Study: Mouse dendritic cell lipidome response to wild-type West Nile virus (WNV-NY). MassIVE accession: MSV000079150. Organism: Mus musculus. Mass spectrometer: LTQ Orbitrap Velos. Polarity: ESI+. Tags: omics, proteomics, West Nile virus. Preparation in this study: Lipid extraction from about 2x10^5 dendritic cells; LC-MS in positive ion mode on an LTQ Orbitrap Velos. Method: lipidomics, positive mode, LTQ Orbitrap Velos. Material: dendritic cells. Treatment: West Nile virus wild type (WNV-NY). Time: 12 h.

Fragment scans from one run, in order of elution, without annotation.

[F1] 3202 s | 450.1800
- tall (>20%): 377.0954,433.1580
- medium (5-20%): 91.0134,109.1025,123.1179,165.0725,178.8832,189.1061,194.8411,239.7675,253.1536,298.1579,321.0312,339.2422,354.2056,431.3917,432.3932,433.4088

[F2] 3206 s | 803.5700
- tall (>20%): 184.0754,219.1766,220.1800,221.1827
- medium (5-20%): 99.0021,125.8619,185.0773,243.2805,280.0717,312.9110,344.9713,390.8938,481.1535,551.4716,559.3869,573.3317,627.3622

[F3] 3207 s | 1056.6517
- tall (>20%): 436.2618,621.4121,719.3916
- medium (5-20%): 283.3536,339.1921,412.3466,413.3386,455.4152,622.4130,623.6499,704.4424,720.7518,740.1113,745.5797,751.4558,783.8986,851.7487,882.8131,934.7001,993.4709,994.8900,996.9706,1012.7271,1013.5745,1021.7762,1026.9248,1038.7623,1039.5681

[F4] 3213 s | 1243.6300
- tall (>20%): 621.5033,622.3898,623.4915
- medium (5-20%): 335.3408,935.3658,1058.0128,1086.8939
- short (<5%): 624.1620

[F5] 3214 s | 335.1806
- tall (>20%): 223.0537,243.1544,271.1901,279.1339,317.3447
- medium (5-20%): 205.0339,213.1729,215.1017,277.2194,281.1428
- short (<5%): 305.1332

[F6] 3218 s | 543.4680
- tall (>20%): 508.3685,525.4481,526.3479
- medium (5-20%): 471.3237,487.1124,496.3612,526.9608
- short (<5%): 461.2509

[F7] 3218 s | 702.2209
- tall (>20%): 184.0753,339.2914
- medium (5-20%): 313.2748,387.9282,474.2483,524.0493,655.3629
- short (<5%): 95.9395,178.1984,311.7873,365.0761,546.3306,591.4182,611.0979,641.6826

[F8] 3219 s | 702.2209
- tall (>20%): 339.3148,364.2635,390.2951,667.0928,684.6081
- medium (5-20%): 184.1161,313.3407,355.1646,365.3330,371.2328,391.1893,392.3206,429.1573,445.1792,496.3430,685.5878
- short (<5%): 639.8335,651.0819

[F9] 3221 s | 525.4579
- tall (>20%): 453.4360,507.4767
- medium (5-20%): 381.3611,435.4673
- short (<5%): 454.1503

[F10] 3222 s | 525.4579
- tall (>20%): 453.4285,507.4671
- medium (5-20%): 381.3881,435.4219

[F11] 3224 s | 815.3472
- tall (>20%): 116.9692,184.0753,195.0381
- medium (5-20%): 185.0788,219.1759

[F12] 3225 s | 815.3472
- tall (>20%): 194.9884,686.3881
- medium (5-20%): 184.0343,629.7257,630.5223,658.4088
- short (<5%): 219.1332,574.2711,797.5227

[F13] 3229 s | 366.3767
- tall (>20%): 102.1175,212.1922,240.2551,247.2227,254.2679,282.3266,296.2964
- medium (5-20%): 170.1528,184.1605,198.1957,226.2125,265.2885,268.3091,310.3188,348.3847
- short (<5%): 85.0863,135.0972

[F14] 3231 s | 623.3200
- tall (>20%): 623.3239
- medium (5-20%): 433.1585,434.1620,435.1647
- short (<5%): 147.1185,148.1218,189.1657,245.0005,295.1125,296.1157,321.0312,377.0955,378.0983,566.2585

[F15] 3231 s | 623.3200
- tall (>20%): 417.1650,433.1910,434.1684,435.1842,510.2347,511.2188,566.3462,567.3016
- medium (5-20%): 272.1976,296.0981,336.1989,351.2304,352.1995,377.0765,378.0941,454.2087,509.2314
- short (<5%): 239.0364,271.2473,273.1848,279.1697,280.1364,295.0845,321.0010,335.2981,337.2403,361.1821,565.3702

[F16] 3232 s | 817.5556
- tall (>20%): 576.2988,632.3589,688.4034
- medium (5-20%): 219.1225,631.3757,687.6440

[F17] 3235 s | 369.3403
- tall (>20%): 95.0709,97.1056,109.1048,295.2537,313.2897,351.3175
- medium (5-20%): 81.0662,83.1053,85.1146,111.0666,123.0894,125.0904,137.0771,277.2624
- short (<5%): 151.0775,165.1319,243.2549

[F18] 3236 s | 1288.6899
- tall (>20%): 668.3795,683.2700,684.3244
- medium (5-20%): 383.0936,667.3869,669.2010,685.1625,1184.8190,1244.6429
- short (<5%): 311.3002,903.6635

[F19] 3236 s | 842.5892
- tall (>20%): 184.0754,219.1767,259.1722,260.1754,624.3718
- medium (5-20%): 220.1806,406.2008
- short (<5%): 163.1148

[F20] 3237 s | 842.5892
- tall (>20%): 406.1621,506.3208,624.4106,625.4818,655.3616,824.6959,825.7134,842.5936
- medium (5-20%): 184.0562,219.1583,259.2150,407.1843,457.2666,504.4695,505.3612,598.5048,599.3673,601.4763,654.5464,656.7761,657.6008,701.6299,711.4873,757.6288,786.5256,787.4194,797.6509,807.7584

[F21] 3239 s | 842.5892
- tall (>20%): 505.3039,599.4196,624.3994,625.5096,655.4843,807.7059,824.6465,825.6462
- medium (5-20%): 184.1062,219.1476,220.2118,260.1462,311.3653,406.2325,506.3470,542.4132,543.3516,598.2578,652.3433,653.8879,654.6372,656.6868,701.7206,782.7413,783.7120,786.4204,787.5217,823.9586

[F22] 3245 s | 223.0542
- tall (>20%): 159.1158,205.1236
- medium (5-20%): 141.0786,143.1374,157.1310,165.1382,177.1068,183.0342,195.1438,207.0800
- short (<5%): 149.1307,206.0005

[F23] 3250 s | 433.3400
- tall (>20%): 321.0369,377.0809
- medium (5-20%): 215.1241,244.9776,279.1174,293.2248,378.0417
- short (<5%): 127.0863,223.0368

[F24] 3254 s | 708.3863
- tall (>20%): 184.0753,185.0789
- medium (5-20%): 186.0796,227.2015,495.2693,509.1918,551.3348,607.3948,621.3163

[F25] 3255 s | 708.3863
- tall (>20%): 621.3138,663.4027
- medium (5-20%): 184.0542,690.5911
- short (<5%): 691.5787

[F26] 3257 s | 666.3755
- tall (>20%): 509.1902,621.3167
- medium (5-20%): 271.2084,279.1172,335.1805,453.1270,565.2541
- short (<5%): 433.1587

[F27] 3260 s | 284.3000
- tall (>20%): 249.2884,266.2430,267.2916
- medium (5-20%): 248.2774
- short (<5%): 178.2279,228.1728

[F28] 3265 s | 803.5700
- tall (>20%): 184.0748,219.1765,220.1797
- medium (5-20%): 221.1832,565.2451,566.6943,616.3203,635.4662,716.1771
- short (<5%): 104.9626,178.8655,184.1478,217.8626,278.2224,302.7600,325.3756,335.1647,497.9423,539.9271,608.9769,688.3373

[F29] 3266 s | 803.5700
- tall (>20%): 219.1423,220.1154,221.1911,786.4733
- medium (5-20%): 203.0681,561.1881,729.8638,730.5471,785.3997
- short (<5%): 204.1268,562.2767

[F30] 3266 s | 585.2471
- tall (>20%): 568.1589
- medium (5-20%): 211.1918,339.9989

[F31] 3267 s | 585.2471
- tall (>20%): 211.1284,568.1771
- medium (5-20%): 340.0009
- short (<5%): 566.9512

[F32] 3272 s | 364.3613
- tall (>20%): 100.0864
- medium (5-20%): 266.3227,329.3388,346.1786,347.4145
- short (<5%): 265.3203

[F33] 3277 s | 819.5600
- tall (>20%): 184.0753
- medium (5-20%): 185.0789,219.1768,220.1816
- short (<5%): 387.1555

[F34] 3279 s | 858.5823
- tall (>20%): 184.0297,311.3188,746.6263,802.4091,803.5295,823.7552,840.3907,841.6591
- medium (5-20%): 195.1448,309.3303,483.5204,484.9374,595.4144,603.7466,613.3752,615.4037,616.5693,639.6249,640.4501,641.5988,673.6294,675.7812,711.4701,744.5281,785.6791,795.7690,799.3813,842.5450

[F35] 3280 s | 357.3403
- tall (>20%): 95.0864,109.1020,136.8516,231.9804,235.1557,287.0096

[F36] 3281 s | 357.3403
- tall (>20%): 285.1691,339.3347
- medium (5-20%): 175.1077,245.1252
- short (<5%): 115.1482,259.2401,273.3296,301.2151,340.3076

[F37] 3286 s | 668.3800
- tall (>20%): 623.3234
- medium (5-20%): 510.1942,511.1960,567.2597,622.3196
- short (<5%): 336.1840,566.2563

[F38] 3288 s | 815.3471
- tall (>20%): 116.9692,184.0752,195.0380
- short (<5%): 185.0787

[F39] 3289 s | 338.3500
- tall (>20%): 338.3452
- medium (5-20%): 285.2825
- short (<5%): 95.0036,95.0866,97.1019,109.1023,123.1180,123.9077,145.1783,153.1241,177.1673,192.0155,199.2087,219.0918,267.2696,303.3095,319.0068

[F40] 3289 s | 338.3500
- tall (>20%): 267.2591,285.2762,303.3514,321.3766
- medium (5-20%): 83.0934,123.1599,265.2766
- short (<5%): 109.1096,139.1672,151.1882

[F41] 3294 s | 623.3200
- tall (>20%): 434.1619,623.3239
- medium (5-20%): 433.1589,435.1646
- short (<5%): 147.1185,148.1220,189.1658,239.0499,245.0001,295.1132,296.1169,377.0963,378.0990,379.1036,566.2531

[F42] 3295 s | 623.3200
- tall (>20%): 417.1591,433.1799,434.1676,435.1562,510.2317,511.2198,566.3102,567.2768
- medium (5-20%): 271.2266,272.1849,273.2019,279.0506,280.0736,295.0685,321.0070,335.2250,336.1475,337.1844,351.2227,352.1420,361.0976,377.0905,378.1270,454.2328,509.2239,565.3318
- short (<5%): 215.0920,241.2218

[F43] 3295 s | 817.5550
- tall (>20%): 163.1134,184.0753,195.0386,219.1766
- medium (5-20%): 102.0884,106.9105,116.9692,167.9620,172.0866,178.0825,185.0791,185.8822,188.0850,443.8509,509.1655,569.6196,644.8715,666.7233,696.2770

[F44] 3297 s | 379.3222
- tall (>20%): 311.1402,361.3440,379.3250
- medium (5-20%): 319.3492,333.3882,351.3279,362.3734
- short (<5%): 109.0462,249.2154,281.2496,344.3862

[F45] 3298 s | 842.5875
- tall (>20%): 184.0751
- medium (5-20%): 259.1732,311.2976,406.2018,624.3685,625.3795
- short (<5%): 163.8232,180.0392,291.7333,340.7589,428.7122,649.2902,660.0115,676.7941

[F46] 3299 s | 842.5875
- tall (>20%): 624.5411,680.2811,701.5182,702.4733,784.1066,786.2035,787.3579,807.8142,823.5902,824.6510,825.6226,842.5856
- medium (5-20%): 184.0583,259.1897,371.6879,406.2708,496.4345,507.2145,599.3415,625.5394,655.9703,657.5853,729.8678,742.5731,779.6837,782.6542,810.6818,812.4558

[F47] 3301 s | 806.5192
- tall (>20%): 184.0754,806.5162
- medium (5-20%): 370.1778,588.3473
- short (<5%): 152.0083,219.1766,241.1589

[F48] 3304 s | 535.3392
- tall (>20%): 423.2128,479.2761
- medium (5-20%): 367.1496

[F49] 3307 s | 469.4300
- tall (>20%): 141.0704,202.1826,239.0492,329.1729,413.0582
- medium (5-20%): 142.0744,159.0832,178.7957,181.1569,201.0328,235.1903,259.9444,353.8927,461.6789

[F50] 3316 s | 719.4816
- tall (>20%): 184.0927,578.5649
- medium (5-20%): 185.0505,577.7413,663.3688,701.6683,702.5273
- short (<5%): 435.2443,467.1819

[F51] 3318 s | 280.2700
- tall (>20%): 245.2289,263.2396,280.2664
- medium (5-20%): 95.0865,97.1022,109.1023,114.0925,121.1024,123.1181,128.1082,133.1026,135.1183,137.1338,142.1240,147.1184,149.1340,151.1497,156.1400,161.1342,163.1498,165.1654,175.1499,179.1813,184.1713,221.2286
- short (<5%): 170.1555,189.1657,224.0574
